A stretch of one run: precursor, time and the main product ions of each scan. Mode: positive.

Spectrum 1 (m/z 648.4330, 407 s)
643.1302  18, 634.0684  18, 631.4389  24, 612.3243  41, 596.3301  38, 595.8058  17, 585.7811  16, 558.2372  19, 556.5071  15, 555.0965  15, 551.2375  19, 550.2867  15, 540.8099  19, 537.9949  20, 506.2852  17, 502.3876  22, 499.0652  16, 495.6910  19, 488.1862  18, 440.1776  16, 399.2521  16, 397.2997  15, 381.2240  18, 303.0630  16, 283.1713  24, 265.1025  18, 254.1601  20, 233.1796  57, 215.1059  30, 181.0518  20, 177.1229  36, 175.1366  100, 141.0903  19, 133.0846  38, 117.0886  33

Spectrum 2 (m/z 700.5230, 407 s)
691.8832  33, 689.2674  34, 682.2369  34, 666.3806  30, 661.0789  48, 659.1526  43, 621.7375  33, 618.8849  31, 577.9659  48, 577.2969  43, 536.2593  35, 524.2053  54, 511.8222  41, 505.0937  29, 498.0599  31, 488.3940  33, 469.0931  61, 452.4558  30, 450.1625  30, 419.0686  57, 398.1272  33, 362.1864  100, 354.9210  29, 341.0756  30, 285.2292  29, 263.0195  40, 248.0364  99, 207.0740  37, 207.0644  36, 201.1288  28, 164.1080  30, 161.0709  31, 112.1126  34, 89.0629  34

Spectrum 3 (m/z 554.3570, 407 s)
546.2958  24, 532.9963  21, 532.2840  20, 530.2716  18, 523.2425  24, 519.2173  19, 513.2152  19, 509.1381  17, 507.5532  17, 496.2253  23, 495.7501  19, 481.7392  21, 455.1669  36, 453.1446  41, 453.1089  100, 440.3813  33, 420.0128  27, 419.6554  19, 389.1904  26, 329.1582  30, 317.1399  17, 305.1668  21, 305.1030  21, 300.1515  52, 265.1342  25, 265.1022  28, 264.0890  18, 230.0644  25, 225.0471  19, 207.0660  92, 167.1034  18, 91.0616  19

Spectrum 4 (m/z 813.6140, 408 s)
813.6191  100, 799.8990  3, 797.4477  2, 797.4035  2, 796.8744  2, 791.7262  2, 779.4583  3, 770.6493  2, 763.2114  3, 753.6100  3, 751.3666  2, 743.8369  3, 740.3140  3, 724.1863  2, 707.4510  13, 705.4244  2, 640.1277  2, 633.2235  4, 628.1479  2, 604.2833  2, 602.2806  2, 587.1270  3, 586.8040  8, 579.6315  3, 567.7971  3, 507.2844  3, 470.2174  2, 454.1265  2, 428.1022  2, 425.2041  2, 415.1693  3, 326.1852  3, 313.3759  3, 264.0241  2, 169.0534  5, 99.0756  2

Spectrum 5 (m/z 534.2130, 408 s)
534.2066  22, 528.2789  15, 524.7990  34, 475.1852  20, 453.1192  15, 435.3290  17, 418.1822  23, 377.1964  21, 370.1036  41, 364.2262  15, 345.2398  14, 314.1956  23, 297.2739  14, 293.1468  18, 271.2016  17, 267.1024  14, 266.1175  18, 265.1171  77, 265.0998  27, 264.0674  14, 258.1694  38, 241.1038  15, 240.1037  27, 230.0824  16, 213.2013  41, 209.1506  22, 207.0704  39, 207.0574  75, 194.0720  15, 166.1327  21, 149.0306  22, 149.0211  100, 109.0657  21, 93.0678  15, 91.0519  14, 61.0262  18

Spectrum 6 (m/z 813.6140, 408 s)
806.4049  45, 805.5756  49, 804.3759  41, 797.4979  55, 797.3304  53, 796.4331  55, 750.8107  71, 747.3298  41, 746.2798  51, 715.7307  37, 694.1817  47, 685.2100  39, 683.3956  57, 667.2019  41, 664.4581  41, 646.2182  51, 629.4571  41, 628.9796  63, 603.1172  39, 602.9463  39, 599.9957  100, 593.1592  47, 586.1432  65, 567.9188  86, 556.7698  43, 531.1400  41, 511.1307  39, 468.1594  41, 417.1520  41, 406.9257  51, 285.1964  59, 271.2106  43, 265.1040  39, 209.0833  57, 182.9697  76

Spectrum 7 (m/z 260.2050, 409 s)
252.0025  10, 242.1950  13, 232.1998  8, 229.1806  9, 219.1862  8, 219.1618  10, 218.1614  8, 217.1899  10, 215.0913  11, 203.1699  29, 201.0085  9, 197.1040  18, 191.9626  10, 190.1222  12, 189.1542  13, 187.1424  8, 179.1621  14, 178.1600  100, 178.1461  19, 178.0863  10, 176.1108  12, 175.1399  11, 175.0759  9, 174.1291  10, 174.1216  12, 165.0172  8, 164.1063  16, 161.0841  13, 160.0453  8, 148.1141  12, 146.1028  8, 141.0082  15, 119.0841  9, 110.1099  12, 108.9980  10, 96.9549  8

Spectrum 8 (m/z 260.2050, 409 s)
245.2150  22, 218.1626  78, 216.1785  41, 207.1001  22, 204.1439  31, 204.0787  23, 201.0448  22, 197.1424  29, 192.0990  20, 189.1208  23, 187.1256  25, 179.0446  21, 178.1661  76, 178.1561  100, 178.0732  48, 176.1444  29, 174.1326  22, 173.0771  19, 172.1141  19, 163.0363  21, 161.1198  22, 161.0554  37, 158.1003  34, 156.0326  27, 155.0845  23, 154.0534  20, 146.0983  19, 145.0950  58, 141.0177  20, 136.9350  34, 134.0912  24, 133.0646  48, 130.0672  25, 129.0779  34, 118.9208  48, 105.0342  69

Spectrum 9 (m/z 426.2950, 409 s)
390.3071  10, 384.2254  11, 381.2645  6, 345.1586  6, 344.2663  8, 327.2328  12, 326.2285  16, 308.2176  11, 298.0588  7, 285.1951  8, 263.0247  6, 262.0488  5, 245.1282  6, 227.1487  8, 215.1294  7, 210.1510  13, 199.1407  5, 187.1569  8, 185.1387  5, 149.0965  9, 149.0358  6, 146.0830  11, 139.0785  7, 129.0824  11, 129.0547  8, 128.0798  35, 128.0708  100, 115.0401  5, 114.1076  12, 112.1177  9, 112.1126  13, 111.0473  11, 110.0673  8, 110.0564  9, 82.0704  11, 82.0653  8

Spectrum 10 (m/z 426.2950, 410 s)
426.2896  10, 409.3418  7, 409.2583  6, 399.3064  6, 390.2501  10, 389.7852  12, 385.0463  13, 379.2911  12, 331.1969  7, 327.2421  10, 326.2414  10, 313.1293  10, 308.2236  10, 278.7219  6, 267.1152  9, 255.1838  7, 239.0456  6, 229.0453  6, 228.1556  7, 227.7543  7, 227.1503  7, 214.2053  7, 206.0196  10, 203.0457  6, 196.8345  7, 149.0279  7, 146.0818  12, 128.0723  100, 116.0558  9, 113.1137  6, 112.1119  30, 111.0656  6, 110.0618  16, 99.0806  6, 95.0849  10, 82.0672  10

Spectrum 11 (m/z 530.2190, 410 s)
522.3487  15, 521.7855  20, 521.2842  25, 521.2596  17, 518.3999  16, 512.3613  37, 501.2622  22, 496.9832  16, 487.1475  19, 460.1924  19, 448.1861  21, 431.2754  15, 417.2237  14, 372.2361  25, 365.1560  15, 363.1862  41, 358.3150  14, 354.3239  16, 322.2389  14, 310.1619  18, 309.2163  19, 277.9976  13, 265.1200  100, 248.1171  24, 220.9431  18, 214.0666  18, 197.0768  24, 191.1153  14, 164.1462  14, 149.0265  23, 133.0861  21, 117.0966  17, 117.0912  58, 103.0777  22, 101.0581  13, 88.0420  14

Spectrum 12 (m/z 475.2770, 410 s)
457.2740  34, 441.1761  45, 439.1251  46, 417.2794  60, 403.3505  49, 397.3071  49, 397.1495  49, 378.3170  34, 366.6844  32, 351.1095  35, 328.2315  35, 322.1072  41, 318.7669  65, 317.1753  39, 314.2935  36, 305.2679  34, 305.1141  39, 291.1989  38, 291.1004  42, 290.2489  73, 287.1274  34, 277.2328  50, 266.2215  61, 241.1903  49, 228.1698  46, 219.1662  78, 213.0773  38, 209.1767  45, 207.0676  51, 201.1135  35, 201.0003  34, 198.1510  32, 180.1360  45, 171.1576  46, 126.0959  70, 114.0946  100

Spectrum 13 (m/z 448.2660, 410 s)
402.2683  76, 393.2010  29, 386.2518  31, 382.0850  67, 369.2018  33, 368.1786  29, 366.2034  35, 336.9448  60, 327.0909  40, 320.0897  63, 317.1473  34, 316.1989  34, 314.1906  33, 311.1753  34, 284.1371  30, 283.1686  31, 262.2276  64, 262.2153  80, 261.1289  40, 252.9948  34, 241.0600  30, 240.0823  63, 239.1846  35, 229.0571  70, 215.0608  30, 207.0666  100, 204.9836  43, 197.0482  34, 186.0628  30, 185.1307  30, 162.0643  31, 161.1359  59, 149.1248  30, 149.0185  57, 101.0605  30

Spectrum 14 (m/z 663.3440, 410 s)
641.3291  18, 640.8384  47, 626.0679  26, 621.9835  34, 620.4429  33, 596.2277  33, 588.2737  20, 553.2778  33, 541.0145  19, 537.2007  20, 512.1522  33, 511.1551  100, 511.1356  37, 497.0593  19, 496.0395  19, 476.1030  19, 472.2011  20, 469.3073  17, 453.2731  20, 441.0528  23, 436.4741  21, 411.1813  37, 367.0396  18, 364.0687  17, 355.0777  22, 345.0660  44, 291.2094  56, 275.1836  20, 273.1367  24, 258.1263  20, 227.1353  18, 226.1862  17, 183.0554  20, 161.0594  16, 153.0814  34, 113.0613  18

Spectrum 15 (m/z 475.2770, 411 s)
458.2731  66, 458.1698  34, 454.3325  42, 440.3779  42, 440.3185  32, 431.2373  32, 429.2776  32, 428.3658  35, 428.3005  100, 417.2313  34, 403.1761  54, 396.3246  35, 394.2125  36, 394.1437  35, 359.2433  32, 354.2458  41, 342.0980  38, 341.2560  49, 322.2479  78, 309.2531  34, 276.0576  34, 268.2095  32, 267.2243  34, 254.2167  91, 251.1326  34, 227.1792  100, 213.1985  35, 205.1469  36, 184.1685  55, 178.0820  41, 149.0219  89, 133.0853  57, 114.0970  65, 114.0898  95, 100.0871  43, 83.0931  81

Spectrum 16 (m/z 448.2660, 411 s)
448.2631  58, 438.0635  38, 405.1351  22, 403.2218  23, 402.1353  18, 394.2271  18, 374.1340  21, 366.1221  18, 326.0483  21, 322.1789  20, 321.2779  27, 311.1740  65, 308.8570  49, 303.2673  18, 302.1106  18, 301.0661  18, 274.1695  32, 268.2159  21, 268.1633  31, 247.0555  75, 244.1646  18, 235.9828  43, 229.0485  40, 215.1818  20, 211.1581  36, 208.0706  28, 207.0753  23, 207.0660  100, 175.0518  30, 167.1126  18, 160.0508  20, 159.1143  24, 149.0208  75, 137.0942  24, 134.0932  18, 100.1070  33

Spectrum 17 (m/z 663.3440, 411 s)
655.8108  32, 635.3603  32, 632.1965  31, 618.1580  30, 617.3653  45, 617.1670  64, 615.0757  36, 605.7556  39, 605.3601  34, 570.6827  38, 548.2276  34, 538.4135  32, 511.1694  100, 511.1391  41, 501.6069  36, 491.2769  30, 473.1145  38, 459.0547  39, 451.1289  38, 440.1216  43, 393.7367  51, 374.3523  39, 363.9562  30, 355.1397  30, 344.1472  30, 339.1294  45, 338.2246  28, 327.1541  47, 314.1106  86, 245.0957  28, 208.0898  72, 203.0745  38, 169.1260  47, 166.1184  32, 131.0655  53

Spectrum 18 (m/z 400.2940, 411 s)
360.1502  17, 359.1925  28, 359.1256  18, 354.0938  17, 319.2686  14, 319.2485  16, 318.2444  100, 315.1549  14, 283.1752  18, 283.0784  14, 276.2491  14, 268.1829  20, 259.2126  54, 259.2002  43, 253.1885  18, 253.1542  18, 250.9835  40, 241.1896  36, 229.0418  45, 207.0656  57, 203.1162  13, 201.1324  15, 185.0618  24, 173.1348  22, 170.9989  14, 167.0996  13, 165.0933  18, 149.0290  22, 149.0174  33, 147.1160  22, 142.1297  49, 133.1075  14, 121.0322  16, 112.1133  14, 107.0940  13, 107.0507  14

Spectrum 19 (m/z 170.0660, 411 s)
168.0736  7, 153.0665  5, 152.0670  8, 152.0592  11, 152.0513  4, 150.0491  4, 143.0837  4, 115.0573  11, 115.0504  11, 94.0537  7, 93.0584  100, 92.0531  4, 92.0493  10, 72.0436  6, 65.0414  4, 57.0750  9

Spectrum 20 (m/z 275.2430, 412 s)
260.2346  15, 260.1305  8, 258.7410  24, 258.2730  18, 257.2849  16, 257.2688  100, 231.2545  15, 213.2479  13, 213.2339  11, 199.1563  11, 192.1193  10, 169.0989  8, 149.1316  10, 149.0336  18, 148.9145  8, 145.0153  22, 136.0275  9, 131.0885  10, 121.1051  11, 115.0212  13, 107.0913  33, 106.0878  31, 103.0967  42, 103.0896  12, 102.0968  12, 102.0889  17, 93.0710  12, 89.0858  19, 89.0783  34, 88.0827  30, 88.0760  62, 81.0726  9, 71.0682  7, 71.0623  9, 70.0673  16, 62.0604  12

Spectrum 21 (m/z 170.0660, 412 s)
168.0824  9, 152.0657  16, 142.0861  4, 141.0790  7, 141.0706  7, 128.0637  13, 104.0736  6, 93.0578  100, 92.0487  18, 65.0405  5

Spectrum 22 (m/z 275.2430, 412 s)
258.2728  12, 257.2662  100, 247.1431  4, 231.2527  4, 230.2489  5, 207.0680  7, 129.0775  4, 120.0975  4, 107.0901  8, 106.0927  11, 106.0863  42, 103.0950  15, 102.0911  20, 89.0827  10, 88.0758  37, 70.0664  19, 57.0773  4

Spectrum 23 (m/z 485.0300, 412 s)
469.1689  26, 463.3650  45, 456.3067  40, 449.2747  52, 449.2492  24, 444.1561  38, 440.2407  33, 439.2666  25, 402.0710  36, 397.0504  25, 390.2074  33, 385.2938  43, 365.1613  59, 365.1385  28, 363.1934  27, 359.3416  37, 355.0715  39, 325.2890  26, 325.0169  25, 323.1535  52, 322.2121  33, 314.6974  26, 287.0898  24, 277.0020  25, 261.0424  33, 259.1434  28, 243.0923  24, 215.0600  28, 207.0565  44, 184.1762  100, 179.0359  24, 160.0437  39, 144.0060  24, 121.0693  24, 117.0987  56, 90.0684  24

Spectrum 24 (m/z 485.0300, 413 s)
476.1981  34, 468.1971  49, 467.3109  46, 445.2101  58, 443.2460  34, 443.0431  35, 435.2595  35, 427.2717  42, 412.2086  38, 411.0332  34, 408.2823  59, 393.1937  46, 365.0181  37, 360.1446  35, 352.9949  84, 331.1572  39, 328.2326  49, 324.1414  65, 323.2196  34, 307.1746  59, 284.2170  35, 269.2148  34, 264.0923  38, 249.1755  45, 229.0683  100, 217.1291  45, 207.0782  34, 207.0698  34, 201.1044  37, 189.0616  61, 189.0514  34, 188.1185  32, 169.1074  55, 167.0440  63, 117.0910  80, 109.0716  84

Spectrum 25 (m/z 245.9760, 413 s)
231.1020  10, 231.0856  6, 229.0848  7, 217.1073  5, 216.1061  9, 210.1332  4, 190.0743  5, 190.0580  5, 189.0548  100, 189.0041  4, 177.0512  4, 149.0218  25, 135.0895  7, 134.1054  5, 133.0265  36, 126.9846  5, 124.0902  27, 124.0829  19, 121.1011  7, 121.0315  17, 121.0248  5, 117.0712  5, 117.0643  5, 115.0592  26, 115.0517  25, 105.0723  19, 104.0293  10, 103.0596  5, 93.0337  4, 91.0585  5, 91.0502  14

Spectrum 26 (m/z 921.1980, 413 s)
921.1915  100, 903.1744  1, 899.4517  1, 880.1256  1, 876.8552  1, 865.2448  1, 845.1579  1, 823.2896  2, 657.2711  1, 609.5440  1, 602.7710  1, 572.1885  1, 519.9180  1, 493.0455  1, 492.0905  1, 492.0722  1, 491.0727  13, 491.0401  1, 453.1216  1, 433.0142  1, 387.1063  1, 363.1156  1, 362.1986  1, 306.2399  1, 275.1909  1

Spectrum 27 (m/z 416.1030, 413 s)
401.3708  7, 358.1154  8, 358.1021  23, 357.0834  10, 300.0485  100, 299.0473  11, 299.0384  8, 298.0536  36, 298.0410  31, 297.0532  22, 291.1418  8, 255.1406  7, 235.0596  7, 231.1036  9, 226.0337  8, 210.9509  10, 209.0659  9, 208.0719  18, 207.0660  12, 196.0938  15, 192.0611  12, 191.0627  30, 191.0492  12, 190.0743  9, 190.0626  21, 189.0581  13, 173.1299  11, 152.0344  13, 151.0345  18, 151.0255  7, 150.0325  18, 150.0247  19, 149.0261  51, 134.0301  7, 122.0396  9, 121.0242  9

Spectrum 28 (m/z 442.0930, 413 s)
425.2877  11, 424.3205  8, 402.1594  8, 401.2108  12, 401.1964  8, 401.1497  9, 401.1194  8, 398.7099  6, 398.2979  6, 396.0678  12, 395.0697  40, 383.1813  18, 366.2006  6, 355.0889  21, 343.1288  9, 339.0344  11, 339.0154  37, 338.0273  49, 337.0215  100, 329.0990  6, 297.0605  12, 297.0433  12, 297.0322  13, 287.2059  7, 286.2076  45, 286.1955  33, 267.1804  8, 232.8817  7, 208.0714  11, 207.0658  70, 205.0499  7, 204.1205  5, 186.1186  9, 161.0688  6, 149.0259  79, 118.0993  6

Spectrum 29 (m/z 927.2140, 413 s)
927.2078  100, 633.1119  3, 476.1020  12, 475.0996  73

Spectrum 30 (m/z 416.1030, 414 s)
358.0903  21, 358.0794  15, 357.0963  19, 355.0838  8, 337.0832  8, 334.8692  7, 317.1235  11, 302.1390  7, 300.0475  100, 299.0456  46, 298.0480  25, 229.1921  8, 229.0510  23, 212.2277  8, 207.0630  9, 198.9854  9, 193.0573  13, 191.0632  28, 190.0718  17, 190.0589  35, 189.0642  11, 189.0554  12, 182.0574  7, 168.0678  16, 162.0761  9, 152.0341  27, 151.0315  14, 150.0713  7, 150.0341  8, 150.0259  15, 150.0194  16, 149.0192  25, 142.1228  8, 120.0815  11, 109.0998  13, 96.0809  11

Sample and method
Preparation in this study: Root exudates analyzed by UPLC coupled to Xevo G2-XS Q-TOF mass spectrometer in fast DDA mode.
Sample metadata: run type: pooled QC
Data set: CoverCrop RootExudates LCMS/MS DDA
Tags: cover crops
